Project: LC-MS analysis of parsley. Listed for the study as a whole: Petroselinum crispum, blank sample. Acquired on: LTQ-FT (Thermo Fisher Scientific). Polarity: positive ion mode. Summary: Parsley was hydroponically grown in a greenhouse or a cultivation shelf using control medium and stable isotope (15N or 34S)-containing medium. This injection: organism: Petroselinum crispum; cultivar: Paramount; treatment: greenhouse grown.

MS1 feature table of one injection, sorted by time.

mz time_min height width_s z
423.1287 44.52 4.7e4 16 1
207.1008 44.52 3.1e4 15 -
757.1980 44.52 2.8e4 16 1
748.2683 44.52 2.7e4 14 1
207.1017 44.55 6.0e4 15 1
667.1509 44.55 5.6e4 23 1
699.2652 44.55 4.6e4 31 -
790.3499 44.55 4.1e4 12 1
348.2018 44.55 3.2e4 23 -
711.2875 44.65 4.5e4 21 1
649.9580 44.65 3.7e4 9 -
1065.2727 44.65 2.9e4 13 1
480.4079 44.65 2.9e4 8 -
613.8511 44.65 2.8e4 11 -
727.2083 44.68 1.2e5 15 1
581.5401 44.68 4.2e4 8 -
526.1569 44.68 3.7e4 6 -
416.2674 44.71 7.1e4 15 1
409.1655 44.71 4.4e4 13 -
550.3258 44.71 3.3e4 13 1
474.1905 44.71 2.8e4 15 -
371.2096 44.74 6.5e4 15 1
697.1621 44.74 6.1e4 19 1
613.8614 44.74 3.3e4 7 -
480.4163 44.74 3.2e4 7 -
465.1030 44.74 2.7e4 23 -
488.3068 44.77 6.8e4 19 1
581.5671 44.77 4.2e4 25 -
611.2332 44.77 3.9e4 19 -
526.1826 44.77 3.7e4 32 -
613.8779 44.77 2.9e4 30 -
497.1141 44.80 5.9e4 17 1
401.1808 44.80 5.7e4 21 1
649.9851 44.80 3.8e4 14 -
465.2302 44.80 2.7e4 17 -
677.1929 44.84 6.1e4 17 1
633.2395 44.84 4.9e4 16 -
526.1943 44.84 2.9e4 20 -
478.1559 44.87 8.0e4 21 1
738.2073 44.87 5.9e4 16 1
659.1825 44.87 3.3e4 17 1
1381.1707 44.87 3.0e4 24 -
518.3540 44.90 6.6e4 14 1
736.6273 44.90 2.9e4 20 -
622.1984 44.94 5.8e4 18 1
458.1958 44.94 4.0e4 16 1
465.2335 44.97 8.3e4 12 1
526.1736 44.97 4.1e4 14 -
482.2600 44.97 4.0e4 27 1
649.9712 44.97 3.7e4 14 -
613.8628 44.97 3.1e4 18 -
1026.5504 45.04 6.4e4 10 1
482.2236 45.04 5.5e4 16 1
389.1808 45.04 4.7e4 16 1
543.2207 45.04 4.0e4 14 1
706.2566 45.04 3.6e4 14 1
581.5753 45.07 3.7e4 26 -
543.1714 45.07 3.3e4 14 1
505.2760 45.07 2.7e4 12 -
699.3805 45.11 4.6e4 53 1
537.3273 45.11 2.7e4 12 1
585.3303 45.14 1.1e5 14 1
476.2128 45.14 8.9e4 14 1
573.2941 45.14 7.6e4 16 1
638.3600 45.14 5.6e4 14 1
608.3149 45.14 3.1e4 16 1
629.2609 45.17 8.9e4 14 1
659.3075 45.17 8.7e4 14 1
434.2022 45.20 7.2e4 16 1
648.2137 45.20 4.6e4 16 1
511.1448 45.20 3.4e4 16 -
183.0860 45.20 3.3e4 33 -
635.3852 45.20 2.7e4 12 1
526.1606 45.24 3.0e4 12 -
649.9590 45.24 2.8e4 6 -
581.5442 45.27 3.1e4 10 -
506.2234 45.31 8.9e4 16 1
701.3957 45.31 3.6e4 14 1
695.2931 45.31 2.7e4 36 -
414.2333 45.34 1.3e5 14 -
504.2079 45.34 2.9e4 14 -
409.1493 45.34 2.7e4 14 -
637.1402 45.37 4.7e4 20 1
520.2027 45.41 1.0e5 14 1
348.2017 45.41 7.9e4 18 1
430.2647 45.41 4.5e4 16 1
569.1866 45.41 4.2e4 14 1
594.3519 45.41 2.7e4 14 1
815.2152 45.44 2.8e4 27 -
427.1599 45.48 5.7e4 17 1
444.1865 45.48 4.8e4 14 1
484.3120 45.51 2.6e4 13 -
415.1598 45.57 9.5e4 11 1
865.3344 45.57 8.4e4 13 1
724.2302 45.60 9.3e4 20 1
862.2978 45.60 7.8e4 14 1
611.1609 45.60 6.9e4 15 1
451.0639 45.60 4.0e4 16 -
678.2246 45.60 3.3e4 18 -
581.5790 45.63 7.0e4 9 -
